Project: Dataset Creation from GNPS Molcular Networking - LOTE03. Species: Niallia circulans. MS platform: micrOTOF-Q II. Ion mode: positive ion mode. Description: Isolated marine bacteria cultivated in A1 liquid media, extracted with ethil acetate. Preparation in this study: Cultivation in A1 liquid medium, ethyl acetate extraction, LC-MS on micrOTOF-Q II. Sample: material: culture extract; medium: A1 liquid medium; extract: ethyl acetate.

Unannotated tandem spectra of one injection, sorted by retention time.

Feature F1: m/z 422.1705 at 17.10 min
422.1695:100 309.0839:53 105.0688:29 263.0810:25 291.0688:21 376.1719:21 368.2967:12 310.1006:11 281.1010:9 103.0517:7 292.0758:7 387.2303:6 317.1996:5 264.0954:5 420.1903:5 386.2985:4 406.2733:4 339.2597:4 355.2610:4 91.0470:4 404.2527:4 406.1771:4

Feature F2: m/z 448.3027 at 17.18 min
414.2978:100 412.2840:30 430.2949:21 415.3011:18 339.2659:17 337.2518:11 105.0647:10 432.3075:8 413.2844:8 107.0821:7 355.2600:5 431.2969:5 321.2499:4 340.2597:4 304.1807:4 109.0988:3 119.0764:3 338.2573:3 319.2433:3 292.1801:3 354.2844:3 295.2314:3

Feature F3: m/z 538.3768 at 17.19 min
484.3388:100 502.3509:36 485.3384:30 412.2832:23 379.2937:14 503.3441:14 333.2092:11 504.3247:10 105.0615:10 520.3414:9 355.2593:9 133.0974:8 414.3103:7 354.2764:6 353.2450:5 293.2138:5 488.2539:5 431.2807:5 349.0576:5 520.1799:5 107.0740:5 402.2838:5

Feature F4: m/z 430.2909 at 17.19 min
414.2919:100 412.2957:67 105.0632:64 339.2642:45 277.2163:45 415.3045:41 355.2590:40 337.2843:28 413.3031:28 357.2552:27 289.1431:23 109.0599:23 368.1850:23 325.1856:23 293.2155:22 294.2181:21 411.2330:21 296.1783:20 369.2581:19 285.2061:18 338.2457:18 411.1723:18

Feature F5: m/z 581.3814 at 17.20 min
412.2857:100 528.3288:34 414.2894:29 105.0717:26 413.2885:23 548.3609:20 530.3560:20 564.3387:16 430.2996:14 431.2798:14 529.3398:12 387.2540:12 337.2505:11 579.3295:11 547.3370:10 358.1406:10 136.0566:8 338.2625:8 564.2297:7 339.2795:7 378.1712:7 319.2458:7

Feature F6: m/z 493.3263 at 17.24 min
414.2976:100 415.2950:32 339.2647:15 105.0664:9 321.2527:4 340.2735:4 416.3247:3 109.0954:3 432.3147:3 433.3191:3 491.2159:3 295.2064:2 355.2820:2 321.1440:2 442.3207:2 475.3044:2 95.0767:2 282.1419:2 439.2468:2 147.1201:2 328.1676:2 396.2776:2

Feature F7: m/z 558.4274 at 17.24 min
355.2580:100 356.2638:61 541.3899:47 291.2123:32 412.2849:27 105.0673:26 117.0836:19 556.2769:19 373.2634:18 539.3560:17 483.3674:17 353.2301:17 133.0936:16 439.1858:16 524.2473:16 107.0826:15 540.3133:15 425.2912:15 349.2230:14 542.3787:14 351.3057:14 387.2811:12

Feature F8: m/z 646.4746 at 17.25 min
644.4453:100 629.4384:85 321.2000:67 393.2112:65 349.2390:60 105.0600:54 643.3805:52 387.1836:49 412.2707:49 614.3787:48 414.2976:45 326.1281:45 628.3804:44 593.4036:43 291.1962:43 400.2328:41 409.2396:41 630.4109:41 333.1902:40 342.2316:40 391.1570:40 483.1682:39

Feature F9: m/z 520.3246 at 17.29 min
355.2689:100 484.3085:99 466.3006:70 356.2663:69 520.3297:57 448.2813:51 337.2578:38 485.3064:38 105.0733:34 486.3003:33 332.2401:30 467.2840:30 319.2572:29 320.2641:27 338.2527:26 380.3284:23 430.3048:23 412.3117:18 414.2941:18 504.3037:17 130.0468:17 327.1844:16

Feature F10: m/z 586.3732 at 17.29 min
414.2966:100 532.3400:71 415.3024:37 121.0627:30 432.3132:29 533.3529:26 450.3317:17 337.2584:16 550.3445:14 433.3026:10 551.3544:10 412.2785:7 416.3110:5 321.2628:5 355.2442:4 534.3416:4 333.2117:4 552.5243:4 451.3368:4 339.2638:4 356.2535:3 499.7154:3

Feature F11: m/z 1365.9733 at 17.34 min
450.3210:100 899.6338:50 432.3089:40 414.2983:36 451.3228:31 900.6368:28 916.6610:26 917.6612:16 433.3133:11 415.3018:10 901.6420:8 452.3231:5 918.6629:5 902.6466:2 416.3040:2 434.3117:2 1348.9508:1 919.6713:1 467.3531:1 453.3293:1

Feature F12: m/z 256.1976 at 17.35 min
116.0670:100 123.1163:34 105.0612:33 254.2577:31 254.1182:15 112.0651:14 121.0978:14 252.9542:9 166.8370:8 115.9864:7 103.0390:7 117.0633:5

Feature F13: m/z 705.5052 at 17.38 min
414.2981:100 432.3087:49 450.3198:41 415.3032:30 433.3088:16 451.3245:13 116.0685:11 321.2563:7 339.2623:6 256.1935:5 416.3079:4 340.2704:3 434.3113:2 452.3275:2 123.1133:2 257.1953:1 448.2896:1 95.0739:1 322.2737:1

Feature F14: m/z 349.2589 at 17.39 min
295.2214:100 277.2143:47 105.0669:40 91.0521:26 332.2358:24 113.0235:20 330.2294:20 133.0916:19 331.2506:18 95.0785:17 294.1906:17 329.2422:16 332.0208:14 276.0832:13 278.2067:13 112.0104:13 287.1447:12 309.2010:12 333.0969:12 129.0539:11 276.2633:11 318.0896:11

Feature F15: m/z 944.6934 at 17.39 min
495.3808:100 414.2997:92 450.3202:67 415.3036:61 496.3809:60 497.3916:44 451.3130:28 432.3062:25 498.3416:25 427.2884:24 445.2923:21 433.3222:20 416.3148:15 452.3455:14 339.2722:12 482.3129:11 481.3114:10 930.6371:10 495.0780:10 446.2885:10 322.2484:9 479.3121:8

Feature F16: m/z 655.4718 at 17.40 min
414.2995:100 432.3084:32 415.3015:30 450.3218:18 433.3136:11 105.0651:11 451.3212:6 416.3031:5 339.2676:5 321.2531:3 107.0832:3 122.0938:2 340.2688:1 109.0964:1 434.3206:1

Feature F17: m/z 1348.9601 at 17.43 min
899.6326:100 414.2994:96 450.3205:73 900.6362:63 432.3102:59 415.3023:30 451.3231:24 901.6367:21 433.3127:21 902.6440:5 452.3254:5 416.3026:4 434.3139:3 897.6218:2 339.2672:2 898.6152:2

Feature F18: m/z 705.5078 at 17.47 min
414.2994:100 432.3087:51 450.3179:43 415.3002:29 116.0674:21 433.3172:15 451.3214:13 339.2674:8 321.2526:6 416.3048:5 256.1878:5 434.3189:2 452.3314:2 340.2579:2 123.1140:2 105.0617:2 257.1898:2 297.2413:1 430.2895:1 322.2689:1 109.1022:1 306.2047:1

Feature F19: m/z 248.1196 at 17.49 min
129.0549:100 102.0427:61 105.0620:21 133.0543:19 130.0591:14 103.0508:11 128.0431:10 115.0529:9 116.0578:5 91.0463:4 104.0433:4 109.0946:3 221.1887:3 122.0861:3 143.0660:2 146.0794:2 134.0941:2 111.0586:2 206.1788:2 114.8408:2 142.0553:2 93.0358:2

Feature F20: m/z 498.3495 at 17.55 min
355.2635:100 373.2737:31 356.2614:28 415.2926:13 414.3030:13 416.3071:9 105.0624:7 95.0430:7 445.2911:6 291.2386:6 337.2601:5 432.1813:5 374.2655:5 106.0627:4 339.2663:4 446.2910:4 353.2585:4 335.2210:4 306.0612:4 261.1747:3 425.3026:3 340.2942:3

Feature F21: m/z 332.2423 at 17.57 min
332.2399:100 136.0594:6 279.2173:4 295.2198:3 278.2244:3 277.2159:3 299.1813:2 296.2289:2 137.0464:2 277.2976:2 315.1483:2 316.1157:2 125.0057:2 280.2390:2 297.2144:2 142.0712:1 129.0568:1 251.1695:1 148.1033:1 286.0758:1 276.1932:1 97.0948:1

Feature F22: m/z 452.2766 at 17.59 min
414.2995:100 415.3019:37 339.2656:19 399.2510:13 417.2646:13 353.2484:11 340.2661:8 321.2589:7 371.2525:7 416.3021:7 105.0675:6 107.0833:5 119.0856:4 335.2393:4 400.2585:3 354.2482:3 121.1015:3 432.3044:3 322.2566:3 418.2610:2 372.2650:2 304.1859:2

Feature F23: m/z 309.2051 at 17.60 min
291.1964:100 105.0663:92 273.1860:75 107.0769:32 293.2058:30 97.0937:20 123.0831:18 125.0933:17 275.1967:17 292.1874:17 109.0891:16 103.0503:16 91.0478:15 95.0739:13 274.1985:13 117.0678:13 106.0692:12 131.0813:12 119.0804:7 93.0595:6 135.0755:6 108.0750:6

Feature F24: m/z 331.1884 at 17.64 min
277.2155:100 331.1910:47 278.2140:30 293.2152:10 105.0640:9 259.2017:8 295.2152:7 279.2328:6 106.0704:5 107.0906:5 294.2068:3 95.0794:3 91.0471:3 109.0925:3 260.1965:3 268.2723:3 99.0749:3 93.0637:2 319.7432:2 312.2286:2 111.0756:2 266.1880:2

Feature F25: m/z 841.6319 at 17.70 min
414.2981:100 451.3202:92 450.3196:89 392.3185:60 356.2917:58 393.3161:47 415.3002:39 357.3092:36 452.3145:34 340.2587:33 433.3120:33 453.2538:25 432.3129:24 335.2288:21 339.2700:16 374.3042:14 375.3098:14 441.2421:14 532.2862:13 393.1534:12 534.2646:11 416.2865:11

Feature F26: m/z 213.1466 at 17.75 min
122.0801:100 121.0728:71 115.0566:20 95.0523:19 123.0881:14 116.0485:13 98.0496:11 94.0627:10 107.0527:9 96.0611:6 104.0423:5 110.0548:5 106.0292:5 139.1303:4 211.0784:4 137.0662:4 97.0622:4 128.0618:4 105.0607:4 113.0287:4 169.0641:4 117.0462:4

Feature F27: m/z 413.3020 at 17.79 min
105.0671:100 413.3042:59 106.0700:17 103.0520:7 122.0934:7 206.1568:3 395.2878:2 107.0802:2 315.2179:2 123.0977:1 102.0849:1 111.0328:1

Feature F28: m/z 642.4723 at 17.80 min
642.4677:100 331.1874:27 335.2161:21 414.2964:10 373.2775:6 332.1997:6 432.3078:5 295.2254:5 98.0924:5 640.3740:4 336.2197:4 415.3076:4 277.2077:3 333.1717:3 355.2647:3 639.3403:3 298.0718:3 330.0818:2 351.2069:2 296.2272:2 450.3127:2 354.1341:2

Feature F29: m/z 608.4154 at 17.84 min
554.3826:100 555.3842:39 572.3905:37 401.2097:23 573.3961:19 536.3646:18 337.2538:17 590.3948:15 412.2963:14 415.2304:13 414.3043:13 105.0661:10 571.2959:10 556.3788:9 553.2711:8 351.2213:8 382.1199:8 606.3771:8 297.0506:7 320.2374:7 335.2264:7 591.3728:7

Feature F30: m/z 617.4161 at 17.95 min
563.3808:100 564.3922:33 581.4089:33 337.2503:32 582.4015:19 412.2863:19 335.2263:17 617.4136:16 277.2145:15 615.4236:15 355.2584:11 565.3934:11 338.2651:10 380.3314:10 99.0469:9 295.2296:9 319.2329:8 373.2688:7 376.2506:7 289.1589:6 320.2404:6 599.3318:6

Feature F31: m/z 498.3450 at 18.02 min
355.2631:100 356.2635:25 373.2710:20 105.0645:4 337.2501:4 374.2722:4 357.2638:3 427.3024:3 445.2966:3 409.3094:2 119.0820:2 446.2998:1 338.2555:1 107.0799:1 319.2353:1 428.3144:1

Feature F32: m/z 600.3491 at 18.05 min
412.2886:100 413.2848:39 355.2688:34 526.3429:31 430.2882:25 337.2589:22 319.2418:22 598.2222:22 105.0594:20 471.3457:19 295.2146:18 545.3352:18 277.2392:17 548.3616:17 291.0603:17 597.3834:17 293.1986:17 351.2177:16 356.2650:16 527.3517:16 353.2572:16 544.3720:16

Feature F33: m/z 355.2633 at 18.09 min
105.0673:100 355.2636:27 106.0706:10 103.0500:8 122.0926:7 119.0809:2 107.0813:1 337.2443:1 95.0791:1

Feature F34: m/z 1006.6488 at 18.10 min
526.3359:100 355.2623:82 527.3375:48 356.2649:30 373.2733:11 528.3422:8 473.2925:7 531.2892:6 498.3422:5 357.2680:5 374.2744:4 474.2984:3 337.2520:3 499.3428:3 509.3206:2 319.2432:1 529.3535:1 491.3013:1 500.3369:1 338.2590:1 1006.6401:1

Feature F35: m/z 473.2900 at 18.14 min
355.2645:100 356.2610:34 105.0656:14 471.2501:7 357.2636:6 101.0380:5 473.2873:5 273.1862:4 337.2474:4 291.2094:3 109.0758:3 299.0378:3 319.2560:3 414.1309:3 135.0388:3 437.2239:3 315.2477:3 293.2100:3 294.1974:3 455.2922:3 163.1486:3 356.4192:3

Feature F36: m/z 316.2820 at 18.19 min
110.0589:100 106.0769:58 314.1799:55 282.1546:50 314.3209:43 255.2210:32 268.1640:31 270.1801:27 95.0715:23 129.0592:21 138.1444:20 298.2894:20 111.0989:20 130.0692:19 157.0965:19 121.0248:19 122.1034:19 93.0712:18 297.2410:18 281.2177:17 115.0448:16 270.3186:16

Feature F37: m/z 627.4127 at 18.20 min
517.3156:100 316.2817:92 499.3057:61 335.2196:25 518.3159:23 355.2663:23 337.2421:21 295.2226:20 317.2993:19 500.3123:18 105.0681:18 414.3033:16 625.4275:16 610.3696:14 481.2892:13 395.3452:13 571.3425:12 624.3761:11 319.2490:11 573.3544:11 433.2138:10 557.3710:10

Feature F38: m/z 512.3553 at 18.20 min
355.2612:100 356.2647:30 373.2705:19 374.2654:12 105.0640:10 136.0587:6 431.3094:6 446.2706:6 510.3025:5 358.2856:4 287.1957:4 331.2075:4 261.1762:4 92.0548:3 337.2515:3 496.2620:3 358.1879:3 293.2219:3 380.3103:3 461.1845:3 303.1690:3 413.3077:3

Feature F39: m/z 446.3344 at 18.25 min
428.3104:100 295.2238:22 339.2676:21 429.3451:18 321.2567:11 409.2821:11 414.3267:10 105.0705:10 427.3083:7 410.2803:7 296.1256:6 393.2782:6 300.0840:6 395.1693:6 332.0257:6 322.2586:5 444.1910:5 340.2678:5 262.1301:5 337.2411:5 444.3395:5 431.2952:5

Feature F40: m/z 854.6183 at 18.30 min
465.3405:100 464.3336:89 429.3148:47 428.3138:37 466.3375:26 447.3244:22 446.3214:21 340.2712:17 339.2666:11 430.3224:10 322.2607:8 413.2667:7 321.2540:5 467.3226:5 448.3335:5 323.2560:4 409.3021:3 465.0569:3 295.2509:3 414.2623:3 107.0791:3 320.2156:3

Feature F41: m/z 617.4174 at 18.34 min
563.3809:100 564.3844:42 581.3942:18 582.3955:9 565.3789:9 599.4062:4 337.2471:3 600.4069:3 521.3492:2 455.2870:2 583.3919:2 453.2690:2 319.2379:2 93.0652:1 105.0657:1 119.0800:1 355.2619:1 563.1230:1 333.1963:1 566.3885:1 107.0892:1 91.0473:1

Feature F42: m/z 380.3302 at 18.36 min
380.3301:100 105.0681:11 98.0910:9 103.0513:1 364.3072:1 122.0928:1 378.3063:1 99.0936:1 365.2993:1

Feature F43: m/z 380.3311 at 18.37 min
380.3306:100 105.0672:12 98.0913:9 103.0512:1 378.3137:1 364.3029:1 109.0978:1 99.0928:1

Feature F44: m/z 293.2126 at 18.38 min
105.0667:100 277.2126:43 275.1969:35 121.1052:23 103.0525:22 143.0830:18 91.0616:17 109.1095:15 276.1811:15 98.0510:14 108.0549:14 107.0797:13 93.0559:13 135.0805:12 278.0785:12 291.2769:11 122.0804:11 274.1919:11 101.0684:11 264.1208:11 111.0828:10 291.2007:10

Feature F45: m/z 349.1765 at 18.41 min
347.1740:100 305.1742:73 105.0674:69 277.1937:63 333.2700:61 285.1891:55 287.1440:55 295.2224:52 316.0439:52 133.0982:49 330.1245:46 332.1176:45 279.1490:43 275.1830:38 300.1877:38 148.9324:37 112.0246:34 97.0662:33 286.7686:32 294.2157:32 312.2365:32 329.1352:31

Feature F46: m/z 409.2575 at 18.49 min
105.0671:100 409.2566:57 355.2620:17 103.0517:8 373.2737:7 122.0941:5 106.0684:5 356.2637:4 374.2724:3 337.2573:2 206.1515:2 102.0838:1 389.2617:1 407.2356:1 390.2687:1

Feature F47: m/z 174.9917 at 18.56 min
105.0635:100 103.0481:22 122.0924:15 104.0730:10 106.0884:4 105.9779:3

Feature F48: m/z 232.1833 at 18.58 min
105.0664:100 111.0779:46 103.0505:38 106.0691:11 112.0784:6 104.0545:3 91.0499:2 122.0967:1 113.0905:1

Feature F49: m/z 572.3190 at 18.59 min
572.3166:100 454.2937:13 416.3060:10 414.2910:5 415.2975:5 455.2948:3 417.3112:3 534.3162:2 105.0634:1 570.2786:1 431.2945:1 500.3049:1 436.2779:1 553.4051:1 121.0532:1 355.3329:1 517.3271:1 466.4051:1 341.2859:1 415.4563:1 429.3557:1 277.1305:1

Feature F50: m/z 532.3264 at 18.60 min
414.2970:100 105.0653:96 415.2999:46 339.2684:30 530.3296:21 353.2593:18 301.1346:16 369.1153:16 416.1586:13 516.2276:12 482.3221:12 107.0714:12 396.2805:11 271.2581:11 322.2606:11 432.1839:11 263.0996:11 277.0487:10 321.2523:9 293.2093:9 297.2377:9 272.1698:9

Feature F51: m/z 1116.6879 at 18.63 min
414.2981:100 550.3362:63 567.3654:56 572.3179:38 415.2993:30 551.3367:23 568.3622:18 532.3261:11 533.3187:7 416.3005:7 432.3086:5 1099.6775:5 573.3364:4 569.3688:4 1100.6553:4 339.2656:4 594.3198:3 552.3362:3 433.3128:3 454.2828:2 565.2430:2 417.3112:2

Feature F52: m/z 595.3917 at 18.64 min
414.3004:100 415.3074:36 105.0653:28 532.3159:17 550.3400:11 533.3209:11 551.3286:10 122.0917:7 390.1705:6 593.3242:6 397.2999:5 321.2374:5 541.3362:4 432.2935:4 380.3303:4 413.2650:4 416.3031:4 95.0682:4 348.1795:3 559.3447:3 563.2677:3 340.3637:3

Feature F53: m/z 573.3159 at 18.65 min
573.3217:100 454.2840:39 413.2604:9 500.3028:8 414.3230:7 417.2950:7 455.2984:6 277.2184:6 571.3629:5 385.2495:5 529.2258:5 367.0861:5 463.2008:4 301.1018:4 383.2381:4 418.3415:4 357.2704:4 415.2839:4 396.2536:4 400.3356:4 537.4791:4 389.0744:4

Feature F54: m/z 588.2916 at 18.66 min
588.2964:100 385.2884:31 586.3726:13 335.2289:13 414.3070:12 421.1337:10 280.1094:10 360.1092:10 463.2055:9 338.2451:9 466.3218:9 555.3372:9 552.3640:9 447.2619:8 117.0841:8 293.2084:8 486.1044:8 319.1690:7 97.0352:7 388.1193:7 267.1909:7 147.0824:7

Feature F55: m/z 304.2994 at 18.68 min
304.2976:100 91.0471:12 92.0511:1 267.1975:1 105.0644:1

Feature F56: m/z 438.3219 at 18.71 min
105.0660:100 367.2616:91 335.2338:54 385.2649:51 403.2792:46 353.2487:23 371.2513:21 103.0487:16 368.2673:15 336.2372:13 285.1823:13 317.2252:11 386.2770:10 325.2169:7 387.2681:7 311.2101:6 372.2610:6 106.0733:6 111.0665:5 405.2849:5 404.2835:4 275.1822:4

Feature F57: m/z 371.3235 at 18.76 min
105.0667:100 268.2634:35 106.0707:12 269.2633:8 103.0512:8 122.0931:6 355.2635:2 353.2485:1 104.0567:1 102.0893:1 277.2134:1

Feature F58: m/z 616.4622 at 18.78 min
616.4537:100 599.4302:88 291.2133:54 600.4379:37 407.2887:29 309.2217:28 117.0931:19 601.4330:19 614.3236:19 349.2440:18 105.0658:18 287.2051:15 350.2507:14 331.1720:13 579.3891:12 337.2606:12 405.1338:11 339.2504:11 367.2714:11 407.1688:9 314.1632:9 425.3095:9

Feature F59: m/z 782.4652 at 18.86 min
439.3553:100 440.3526:33 423.2835:21 335.2177:17 367.2028:16 363.1569:14 462.2407:14 492.2874:14 454.2191:13 474.2097:13 387.2547:13 347.1735:12 471.2382:12 409.3090:11 450.3178:10 438.2264:10 470.2437:10 468.2611:10 361.2039:10 412.2852:10 311.0724:9 358.0816:9

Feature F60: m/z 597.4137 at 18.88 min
412.2838:100 430.2966:35 413.2880:28 448.3045:22 337.2485:18 431.3029:10 449.3043:7 319.2396:7 414.2837:5 544.3694:5 338.2536:4 580.3962:4 320.2398:4 562.3563:3 432.2921:3 355.2597:2 595.3794:2 582.3666:2 109.0997:2 119.0739:2 95.0834:2 545.3913:2

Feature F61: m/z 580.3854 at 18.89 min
412.2806:100 337.2472:39 413.2869:32 430.2950:15 414.2977:9 338.2508:9 105.0681:7 355.2600:7 297.0697:6 563.2828:6 432.3121:6 431.2894:6 448.3092:5 544.3605:4 528.3831:4 319.2249:4 529.3716:4 380.3588:4 563.4063:4 352.1785:3 526.3450:3 546.3258:3

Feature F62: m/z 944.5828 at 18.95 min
426.2577:100 427.2678:64 541.3093:50 285.2388:42 428.2534:30 286.2421:17 542.2980:15 365.2204:14 502.3307:11 501.3128:11 536.3403:10 355.2647:9 429.2744:8 410.2858:7 489.2998:7 408.2480:7 503.3294:7 409.2653:7 465.2792:7 538.3523:6 557.2659:6 387.2550:5

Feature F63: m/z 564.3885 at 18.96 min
564.3890:100 355.2635:79 414.2958:40 371.2631:30 95.0414:26 353.2456:24 288.8699:22 356.2797:21 465.2942:21 504.3723:18 562.2899:17 450.3176:17 111.0438:16 373.2784:16 510.3139:14 387.2554:13 466.2929:13 388.2498:13 415.3049:12 372.2589:12 389.2715:11 472.3240:11
